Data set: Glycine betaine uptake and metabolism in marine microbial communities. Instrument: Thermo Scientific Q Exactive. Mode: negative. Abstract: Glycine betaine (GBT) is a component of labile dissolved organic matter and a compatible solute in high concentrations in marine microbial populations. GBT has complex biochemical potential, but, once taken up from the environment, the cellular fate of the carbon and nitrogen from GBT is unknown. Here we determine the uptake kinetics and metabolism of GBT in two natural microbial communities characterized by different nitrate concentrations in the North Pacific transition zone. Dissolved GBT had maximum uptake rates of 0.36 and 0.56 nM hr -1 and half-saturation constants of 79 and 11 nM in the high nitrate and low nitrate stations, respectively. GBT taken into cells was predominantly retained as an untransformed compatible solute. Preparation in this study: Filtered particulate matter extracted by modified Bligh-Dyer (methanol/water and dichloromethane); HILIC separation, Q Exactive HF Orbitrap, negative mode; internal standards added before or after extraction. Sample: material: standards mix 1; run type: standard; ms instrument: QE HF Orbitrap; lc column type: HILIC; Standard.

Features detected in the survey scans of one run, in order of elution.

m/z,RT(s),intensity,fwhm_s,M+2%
138.066,1257,3.6e5,10,-
202.073,1257,2.4e5,5,-
166.061,1257,1.7e5,4,-
164.046,1257,1.3e5,7,-
72.008,1257,1.3e5,10,-
84.019,1257,1.1e5,6,-
140.046,1257,1.1e5,4,-
244.904,1257,8.6e4,8,-
66.009,1258,4.2e5,6,-
107.024,1258,3.8e5,5,-
134.071,1258,1.3e5,5,-
108.056,1258,7.5e4,9,-
173.082,1259,1.3e5,7,-
89.023,1259,1.0e5,11,-
133.059,1259,9.4e4,19,-
61.027,1260,2.8e5,31,-
227.857,1260,1.7e5,13,-
138.019,1260,1.2e5,5,-
141.000,1260,1.1e5,38,-
222.915,1260,9.9e4,16,-
256.911,1263,1.3e5,8,-
129.091,1264,1.1e5,22,-
346.876,1264,8.6e4,8,-
61.017,1265,9.2e5,7,-
144.056,1266,2.5e5,27,-
119.024,1266,1.9e5,14,-
188.954,1266,1.3e5,17,-
123.019,1266,1.2e5,14,-
61.036,1267,2.4e5,21,-
60.974,1267,1.2e5,10,-
184.062,1268,9.8e4,7,-
202.073,1269,2.0e5,7,-
101.023,1269,8.3e4,6,-
105.935,1271,1.1e5,21,-
101.034,1271,1.0e5,16,-
61.017,1272,7.1e5,10,-
61.027,1272,2.7e5,19,-
96.056,1272,1.6e5,29,-
157.012,1272,1.1e5,27,-
203.928,1272,8.1e4,7,-
89.023,1274,8.6e4,9,-
177.041,1274,7.5e4,8,-
131.035,1277,8.6e5,5,-
108.019,1277,7.0e5,5,-
150.066,1277,6.9e5,6,-
110.035,1277,6.2e5,5,-
159.067,1277,6.1e5,5,-
157.051,1277,5.9e5,9,-
125.035,1277,5.8e5,5,-
65.997,1277,5.8e5,6,-
133.051,1277,5.8e5,4,-
123.055,1277,5.6e5,5,-
90.009,1277,5.5e5,5,-
175.062,1277,4.7e5,25,-
189.078,1277,4.6e5,5,-
186.078,1277,4.4e5,4,-
147.067,1277,4.2e5,9,-
149.046,1277,4.1e5,5,-
137.035,1277,4.1e5,5,-
111.055,1277,4.0e5,9,-
93.008,1277,3.9e5,5,-
121.040,1277,3.7e5,5,-
202.073,1277,3.6e5,4,-
161.046,1277,3.4e5,8,-
116.024,1277,3.3e5,12,-
164.046,1277,3.3e5,6,-
152.046,1277,3.1e5,9,-
119.024,1277,3.0e5,12,-
113.034,1277,2.6e5,9,-
94.992,1277,2.4e5,26,-
160.062,1277,2.2e5,8,-
117.019,1277,2.2e5,5,-
134.071,1277,2.1e5,8,-
205.073,1277,2.0e5,10,-
127.050,1277,2.0e5,8,-
191.057,1277,2.0e5,13,-
76.987,1277,1.7e5,13,-
100.003,1277,1.4e5,25,-
151.062,1277,1.2e5,12,-
238.949,1278,2.3e5,103,-
245.914,1278,7.6e4,10,-
60.869,1279,4.2e5,14,-
227.853,1279,1.7e5,14,-
141.000,1280,1.0e5,9,-
188.057,1281,1.6e5,16,-
256.911,1281,1.1e5,11,-
60.957,1282,2.7e5,29,-
249.970,1283,1.2e5,15,-
121.051,1284,7.0e5,15,-
105.045,1284,6.3e5,15,-
160.051,1284,2.9e5,6,-
60.947,1284,2.6e5,17,-
172.062,1284,2.3e5,15,-
61.036,1284,2.2e5,10,-
146.071,1284,1.6e5,16,-
191.057,1284,1.6e5,6,-
120.056,1285,5.9e5,10,-
118.040,1285,5.7e5,8,-
130.040,1285,5.5e5,7,-
171.067,1285,4.9e5,13,-
107.043,1285,3.8e5,16,-
198.078,1285,2.4e5,8,-
190.073,1285,2.0e5,8,-
280.906,1285,1.3e5,61,-
173.082,1285,1.3e5,10,-
227.857,1285,1.2e5,7,-
191.093,1285,1.1e5,12,-
253.903,1285,1.1e5,6,-
108.038,1285,1.1e5,25,-
134.981,1285,9.7e4,6,-
289.897,1285,8.4e4,8,-
60.979,1286,2.2e5,49,-
61.004,1286,2.0e5,18,-
265.910,1286,1.5e5,10,-
60.870,1287,5.7e5,6,-
61.027,1288,2.6e5,7,-
188.954,1288,1.2e5,14,-
304.921,1289,1.2e5,7,-
133.984,1289,1.1e5,10,-
88.039,1292,1.2e5,4,-
190.062,1294,1.7e5,5,-
248.079,1294,9.6e4,5,-
216.052,1294,9.3e4,5,-
185.046,1294,8.3e4,6,-
121.040,1295,6.3e5,6,-
135.944,1295,6.2e5,5,-
164.046,1295,5.9e5,6,-
178.062,1295,2.9e5,5,-
173.046,1295,2.9e5,9,-
159.030,1295,2.8e5,7,-
182.056,1295,2.6e5,5,-
194.057,1295,2.4e5,5,-
137.940,1295,2.4e5,5,-
193.073,1295,2.1e5,8,-
154.061,1295,2.0e5,8,-
209.068,1295,1.6e5,5,-
176.057,1295,1.4e5,5,-
217.073,1295,1.4e5,5,-
124.039,1295,1.3e5,5,-
232.084,1295,1.3e5,5,-
200.057,1295,1.3e5,5,-
188.046,1295,1.2e5,5,-
230.068,1295,1.2e5,9,-
233.068,1295,1.2e5,5,-
201.041,1295,1.1e5,5,-
174.041,1295,1.1e5,5,-
